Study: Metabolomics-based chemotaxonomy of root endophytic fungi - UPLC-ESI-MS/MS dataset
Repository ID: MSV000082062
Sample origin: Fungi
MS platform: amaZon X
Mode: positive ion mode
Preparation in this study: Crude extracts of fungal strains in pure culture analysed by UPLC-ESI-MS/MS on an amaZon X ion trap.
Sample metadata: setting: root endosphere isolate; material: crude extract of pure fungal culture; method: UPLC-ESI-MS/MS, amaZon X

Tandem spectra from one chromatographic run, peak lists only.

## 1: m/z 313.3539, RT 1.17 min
60-100% | 295.087 123.103 109.108
25-60% | 294.280 294.014 257.074 219.119 165.108 145.106 132.941 125.076 101.076
5-25% | 299.991 296.025 293.151 270.896 237.025 172.217

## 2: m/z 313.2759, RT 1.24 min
60-100% | 307.087 295.191 294.937 239.111 133.068 123.042 109.085
25-60% | 297.043 279.235 270.975 266.772 265.976 254.210 209.959 176.975 145.121 131.083 125.118

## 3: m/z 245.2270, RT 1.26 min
60-100% | 217.139 120.073
5-25% | 228.130 227.094 226.060 225.030 215.073 207.999 203.186 197.046 188.990 187.209 186.234 185.122 161.939 155.115 149.116 109.112

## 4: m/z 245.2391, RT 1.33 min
60-100% | 217.088 120.059
5-25% | 225.869 215.007 205.178 186.219 185.101 175.897 175.147 167.123 125.110 121.142 103.037
0-5% | 226.259 204.022 126.147

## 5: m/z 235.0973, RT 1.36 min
60-100% | 159.040
25-60% | 217.022 207.114 203.046 191.063 189.070 175.129 157.065 131.087
5-25% | 216.177 193.093 189.210 188.035 185.027 179.058 164.915 161.104 136.101

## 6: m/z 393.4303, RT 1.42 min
60-100% | 269.142 268.137
25-60% | 377.164 376.066 375.137 373.053 344.084 335.139 267.058 148.997 134.096
5-25% | 376.247 360.232 351.171 333.015 331.895 322.181 119.049

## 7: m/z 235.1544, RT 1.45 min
60-100% | 189.102 175.092 159.084
25-60% | 217.023 207.091 191.049 185.040 176.117 147.095
5-25% | 215.168 204.939 203.059 202.070 187.147 165.043 157.202 135.053 133.164

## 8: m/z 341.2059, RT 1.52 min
60-100% | 323.079 322.089 313.181 312.094 285.221 282.298
25-60% | 322.312 317.853 281.023 265.134 254.968 252.117 247.208 214.897 193.209 191.053 123.135 109.128

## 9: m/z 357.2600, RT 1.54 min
60-100% | 339.327 338.171 247.272 177.098 133.056
25-60% | 339.830 339.026 337.374 318.115 313.048 265.233 263.217 251.068 225.113 220.806 188.956
5-25% | 320.278 163.177

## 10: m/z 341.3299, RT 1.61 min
60-100% | 323.102 319.092 296.194 285.243 284.251 187.048 137.163 109.088
25-60% | 327.838 323.278 298.895 294.053 265.318 244.834 151.928 151.147 135.127 128.135

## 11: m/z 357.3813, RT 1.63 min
60-100% | 339.285 338.918 195.093 145.013 133.047
25-60% | 340.997 338.162 299.063 283.203 278.927 275.821 269.030 265.124 251.063 192.078
5-25% | 354.696 313.021 220.022

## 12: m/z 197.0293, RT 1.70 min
60-100% | 178.930 177.020 133.043
25-60% | 179.960 149.069 121.084
5-25% | 178.188 178.021 172.797 169.125 161.084 151.990 151.022
